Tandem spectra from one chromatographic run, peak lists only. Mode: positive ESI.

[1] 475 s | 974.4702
s (> 50 %) at m/z 184.0739.
m (10–50 %) at m/z 86.0972, 125.0003.
w (≤ 10 %) at m/z 91.9287, 185.0778.

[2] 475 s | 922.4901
s (> 50 %) at m/z 184.0738.
m (10–50 %) at m/z 86.0972, 125.0001, 922.4813.
w (≤ 10 %) at m/z 185.0773.

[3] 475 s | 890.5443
s (> 50 %) at m/z 184.0738.
m (10–50 %) at m/z 86.0972, 125.0003, 890.5452.
w (≤ 10 %) at m/z 91.9309, 185.0775.

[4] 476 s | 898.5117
s (> 50 %) at m/z 86.0972, 184.0737, 643.4921, 898.5104.
m (10–50 %) at m/z 146.9820, 644.4955, 839.4268.
w (≤ 10 %) at m/z 71.0737, 91.9288, 125.0006, 156.0961, 185.0777, 187.1036, 274.0778, 348.3318, 470.7661, 473.9665, 560.8095, 567.1807, 679.4681.

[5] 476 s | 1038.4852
s (> 50 %) at m/z 184.0738.
m (10–50 %) at m/z 86.0972, 125.0003, 1038.4742.
w (≤ 10 %) at m/z 91.9273, 91.9337, 185.0773.

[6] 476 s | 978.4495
s (> 50 %) at m/z 184.0738.
m (10–50 %) at m/z 86.0972, 125.0003, 978.4370.
w (≤ 10 %) at m/z 71.0737, 185.0773.

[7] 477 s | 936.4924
s (> 50 %) at m/z 184.0738.
m (10–50 %) at m/z 86.0972, 125.0002, 878.5280.
w (≤ 10 %) at m/z 91.9316, 185.0771, 877.5308, 879.5353, 936.4943.

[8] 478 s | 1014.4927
s (> 50 %) at m/z 184.0739.
m (10–50 %) at m/z 86.0972, 125.0004, 1014.4947.
w (≤ 10 %) at m/z 91.9316, 104.1082, 185.0775.

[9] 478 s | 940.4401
s (> 50 %) at m/z 184.0738.
m (10–50 %) at m/z 86.0972, 125.0002.
w (≤ 10 %) at m/z 185.0771, 940.4467.

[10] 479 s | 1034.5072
s (> 50 %) at m/z 184.0738.
m (10–50 %) at m/z 86.0972, 125.0003, 1034.5043.
w (≤ 10 %) at m/z 91.9290, 98.9847, 185.0776.

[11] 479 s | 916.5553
s (> 50 %) at m/z 184.0738.
m (10–50 %) at m/z 86.0972, 125.0005.
w (≤ 10 %) at m/z 91.9280, 91.9342, 185.0773, 848.5549.

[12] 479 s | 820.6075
s (> 50 %) at m/z 184.0738.
m (10–50 %) at m/z 86.0973, 91.9291.
w (≤ 10 %) at m/z 59.0613, 91.9353, 125.0002, 185.0770, 784.5914, 802.5944.

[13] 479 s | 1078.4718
s (> 50 %) at m/z 184.0738.
m (10–50 %) at m/z 86.0972, 125.0003, 1078.4780.
w (≤ 10 %) at m/z 185.0775.

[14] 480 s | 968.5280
s (> 50 %) at m/z 184.0738.
m (10–50 %) at m/z 86.0972, 125.0003, 968.5328.
w (≤ 10 %) at m/z 104.1077, 185.0771, 932.5378.

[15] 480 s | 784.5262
s (> 50 %) at m/z 184.0738.
m (10–50 %) at m/z 86.0972, 125.0002, 784.5271.
w (≤ 10 %) at m/z 59.0612, 60.0816, 185.0771.

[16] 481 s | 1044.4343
s (> 50 %) at m/z 184.0738.
m (10–50 %) at m/z 86.0973, 125.0004, 1044.4446.
w (≤ 10 %) at m/z 91.9316, 98.9848, 185.0777, 198.0896, 1008.4606.

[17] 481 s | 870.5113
s (> 50 %) at m/z 184.0737.
m (10–50 %) at m/z 86.0972, 125.0003.
w (≤ 10 %) at m/z 91.9288, 185.0775, 812.5405, 870.5041.

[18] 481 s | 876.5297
s (> 50 %) at m/z 184.0737.
m (10–50 %) at m/z 86.0972, 125.0002, 876.5295.
w (≤ 10 %) at m/z 185.0775.

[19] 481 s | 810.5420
s (> 50 %) at m/z 184.0739.
m (10–50 %) at m/z 86.0972, 810.5424.
w (≤ 10 %) at m/z 60.0817, 125.0003, 185.0777.

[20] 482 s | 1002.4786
s (> 50 %) at m/z 184.0738.
m (10–50 %) at m/z 86.0972, 125.0003, 1002.4750.
w (≤ 10 %) at m/z 91.9316, 98.9851, 104.1077, 185.0775.

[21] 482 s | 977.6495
s (> 50 %) at m/z 184.0738.
m (10–50 %) at m/z 86.0972, 125.0003.
w (≤ 10 %) at m/z 91.9282, 91.9344, 185.0773.

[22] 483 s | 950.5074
s (> 50 %) at m/z 184.0739.
m (10–50 %) at m/z 86.0972, 125.0002, 950.5068.
w (≤ 10 %) at m/z 71.0738, 91.9306, 104.1075, 185.0770, 198.0899, 914.5197.

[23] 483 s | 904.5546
s (> 50 %) at m/z 184.0739.
m (10–50 %) at m/z 86.0972, 125.0005.
w (≤ 10 %) at m/z 91.9313, 185.0779.

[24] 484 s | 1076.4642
s (> 50 %) at m/z 184.0738.
m (10–50 %) at m/z 86.0972, 125.0002, 1076.4724.
w (≤ 10 %) at m/z 91.9326, 98.9850, 185.0775, 1040.4817.

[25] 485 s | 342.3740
s (> 50 %) at m/z 301.1418, 342.3734.
m (10–50 %) at m/z 58.0661, 302.1449.
w (≤ 10 %) at m/z 59.0614, 62.0609, 91.9282, 91.9336, 283.2641, 324.3633.

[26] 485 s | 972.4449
s (> 50 %) at m/z 184.0739.
m (10–50 %) at m/z 86.0973, 125.0003.
w (≤ 10 %) at m/z 71.0737, 91.9319, 185.0775, 186.0788.

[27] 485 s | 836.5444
s (> 50 %) at m/z 184.0738.
m (10–50 %) at m/z 86.0972, 125.0004.
w (≤ 10 %) at m/z 60.0816, 185.0773, 836.5441.

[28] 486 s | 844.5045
s (> 50 %) at m/z 184.0738.
m (10–50 %) at m/z 86.0972, 125.0004, 844.5043.
w (≤ 10 %) at m/z 60.0817, 91.9307, 104.1077, 185.0773.

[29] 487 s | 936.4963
s (> 50 %) at m/z 184.0738.
m (10–50 %) at m/z 86.0972, 125.0004, 936.5001.
w (≤ 10 %) at m/z 91.9285, 104.1078, 185.0779, 198.0893.

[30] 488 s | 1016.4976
s (> 50 %) at m/z 184.0738.
m (10–50 %) at m/z 86.0972, 125.0002, 1016.4918.
w (≤ 10 %) at m/z 71.0739, 91.9307, 185.0772, 198.0896, 259.1694.

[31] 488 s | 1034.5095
s (> 50 %) at m/z 184.0738.
m (10–50 %) at m/z 86.0972, 125.0003, 1034.5028.
w (≤ 10 %) at m/z 185.0779.

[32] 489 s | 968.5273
s (> 50 %) at m/z 184.0738.
m (10–50 %) at m/z 86.0972, 125.0004, 968.5302.
w (≤ 10 %) at m/z 71.0738, 185.0777, 198.0891.

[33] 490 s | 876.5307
s (> 50 %) at m/z 184.0738.
m (10–50 %) at m/z 86.0972, 876.5284.
w (≤ 10 %) at m/z 91.9312, 125.0002, 185.0777.

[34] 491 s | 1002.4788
s (> 50 %) at m/z 184.0738.
m (10–50 %) at m/z 86.0972, 125.0002, 1002.4749.
w (≤ 10 %) at m/z 71.0740, 91.9326, 185.0774.

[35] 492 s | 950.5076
s (> 50 %) at m/z 184.0739.
m (10–50 %) at m/z 86.0972, 125.0001, 950.5052.
w (≤ 10 %) at m/z 71.0738, 91.9324, 104.1078, 185.0776, 198.0893, 914.5182.

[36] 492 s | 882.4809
s (> 50 %) at m/z 184.0739.
m (10–50 %) at m/z 86.0972, 125.0003.
w (≤ 10 %) at m/z 91.9322, 185.0773, 882.4874.

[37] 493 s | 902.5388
s (> 50 %) at m/z 184.0737.
m (10–50 %) at m/z 86.0972, 125.0002.
w (≤ 10 %) at m/z 91.9286, 91.9345, 104.1076, 185.0770, 866.5694.

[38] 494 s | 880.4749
s (> 50 %) at m/z 184.0738.
m (10–50 %) at m/z 86.0972, 125.0003.
w (≤ 10 %) at m/z 91.9328, 185.0777, 880.4817.

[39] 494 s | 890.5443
s (> 50 %) at m/z 184.0738.
m (10–50 %) at m/z 86.0972, 125.0004, 890.5496.
w (≤ 10 %) at m/z 91.9307, 185.0770.

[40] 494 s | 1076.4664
s (> 50 %) at m/z 184.0739.
m (10–50 %) at m/z 86.0972, 125.0001, 1076.4753.
w (≤ 10 %) at m/z 91.9332, 104.1076, 185.0773, 1040.4875.

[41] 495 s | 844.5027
s (> 50 %) at m/z 184.0739.
m (10–50 %) at m/z 86.0972, 125.0004, 844.5043.
w (≤ 10 %) at m/z 60.0817, 185.0778.

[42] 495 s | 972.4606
s (> 50 %) at m/z 184.0738.
m (10–50 %) at m/z 86.0972, 125.0004, 972.4648.
w (≤ 10 %) at m/z 91.9310, 104.1075, 185.0778.

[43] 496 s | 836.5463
s (> 50 %) at m/z 184.0739.
m (10–50 %) at m/z 86.0972, 185.0773.
w (≤ 10 %) at m/z 60.0817, 91.9305, 125.0005.

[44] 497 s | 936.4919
s (> 50 %) at m/z 184.0738.
m (10–50 %) at m/z 86.0972, 125.0003, 936.4959.
w (≤ 10 %) at m/z 91.9323, 185.0774.

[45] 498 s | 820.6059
s (> 50 %) at m/z 184.0738.
m (10–50 %) at m/z 86.0972, 125.0002.
w (≤ 10 %) at m/z 60.0818, 91.9275, 91.9337, 185.0772, 756.5582, 788.5740.

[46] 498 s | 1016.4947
s (> 50 %) at m/z 184.0738.
m (10–50 %) at m/z 86.0972, 125.0001, 1016.4930.
w (≤ 10 %) at m/z 91.9268, 91.9330, 185.0774, 198.0897.

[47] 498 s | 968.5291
s (> 50 %) at m/z 184.0739.
m (10–50 %) at m/z 86.0972, 125.0003.
w (≤ 10 %) at m/z 71.0738, 91.9328, 185.0775, 932.5342.

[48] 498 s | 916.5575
s (> 50 %) at m/z 184.0738.
m (10–50 %) at m/z 86.0972, 125.0002.
w (≤ 10 %) at m/z 91.9274, 91.9340, 185.0772.

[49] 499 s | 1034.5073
s (> 50 %) at m/z 184.0739.
m (10–50 %) at m/z 86.0972, 125.0002, 1034.5031.
w (≤ 10 %) at m/z 91.9286, 91.9349, 185.0784.

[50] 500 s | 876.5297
s (> 50 %) at m/z 184.0738.
m (10–50 %) at m/z 86.0972, 125.0003, 876.5275.
w (≤ 10 %) at m/z 185.0772.

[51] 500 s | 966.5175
s (> 50 %) at m/z 184.0739.
m (10–50 %) at m/z 86.0972, 125.0003, 259.1696, 260.1729.
w (≤ 10 %) at m/z 91.9285, 91.9346, 104.1075, 185.0775, 203.1065.

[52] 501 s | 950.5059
s (> 50 %) at m/z 184.0738.
m (10–50 %) at m/z 86.0972, 125.0003, 950.5049.
w (≤ 10 %) at m/z 71.0737, 104.1080, 185.0773, 198.0891, 914.5248.

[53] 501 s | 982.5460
s (> 50 %) at m/z 184.0738.
m (10–50 %) at m/z 86.0972, 125.0003, 982.5522.
w (≤ 10 %) at m/z 71.0739, 98.9849, 104.1078, 185.0772.

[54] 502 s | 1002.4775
s (> 50 %) at m/z 184.0738.
m (10–50 %) at m/z 86.0972, 125.0003, 1002.4826.
w (≤ 10 %) at m/z 71.0737, 91.9285, 98.9849, 104.1079, 185.0776.

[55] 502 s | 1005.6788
s (> 50 %) at m/z 184.0738.
m (10–50 %) at m/z 86.0972, 125.0003.
w (≤ 10 %) at m/z 71.0737, 98.9845, 146.9819, 185.0774, 713.5311, 714.5325.

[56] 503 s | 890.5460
s (> 50 %) at m/z 184.0738.
m (10–50 %) at m/z 86.0972, 890.5480.
w (≤ 10 %) at m/z 125.0003, 185.0773.

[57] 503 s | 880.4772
s (> 50 %) at m/z 184.0738.
m (10–50 %) at m/z 86.0972, 125.0002.
w (≤ 10 %) at m/z 185.0776, 880.4786.

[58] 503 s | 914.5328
s (> 50 %) at m/z 184.0737.
m (10–50 %) at m/z 86.0972, 125.0003, 146.9822, 657.5071, 658.5116, 914.5312.
w (≤ 10 %) at m/z 71.0738, 185.0766, 855.4424, 878.5620.

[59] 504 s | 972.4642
s (> 50 %) at m/z 184.0738.
m (10–50 %) at m/z 86.0972, 125.0003, 972.4679.
w (≤ 10 %) at m/z 71.0739, 98.9849, 104.1078, 185.0773, 936.4894.

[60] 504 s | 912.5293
s (> 50 %) at m/z 184.0738.
m (10–50 %) at m/z 86.0972, 125.0003, 146.9820, 657.5067, 912.5237.
w (≤ 10 %) at m/z 67.0551, 71.0737, 81.0708, 91.9279, 91.9342, 185.0773, 658.5103, 729.4552, 853.4556.

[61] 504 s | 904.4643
s (> 50 %) at m/z 184.0738.
m (10–50 %) at m/z 86.0972, 125.0003.
w (≤ 10 %) at m/z 71.0739, 91.9318, 146.9821, 185.0775, 611.4667, 612.4683, 845.3821.

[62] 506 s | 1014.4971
s (> 50 %) at m/z 184.0738.
m (10–50 %) at m/z 86.0972, 125.0002, 1014.4946.
w (≤ 10 %) at m/z 71.0738, 91.9323, 98.9849, 185.0772, 198.0890, 259.1694.

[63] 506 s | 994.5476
s (> 50 %) at m/z 184.0738.
m (10–50 %) at m/z 86.0972, 125.0002.
w (≤ 10 %) at m/z 71.0738, 91.9312, 98.9848, 146.9822, 185.0768, 665.4720, 958.5870.

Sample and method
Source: Homo sapiens
Acquired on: Q-Exactive
Preparation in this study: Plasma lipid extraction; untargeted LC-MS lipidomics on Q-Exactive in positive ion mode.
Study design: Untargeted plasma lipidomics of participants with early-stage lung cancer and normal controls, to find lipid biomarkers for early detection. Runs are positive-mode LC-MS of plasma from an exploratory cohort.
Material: plasma
Method: positive mode LC-MS, Q-Exactive
Clinical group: early-stage lung cancer
Study: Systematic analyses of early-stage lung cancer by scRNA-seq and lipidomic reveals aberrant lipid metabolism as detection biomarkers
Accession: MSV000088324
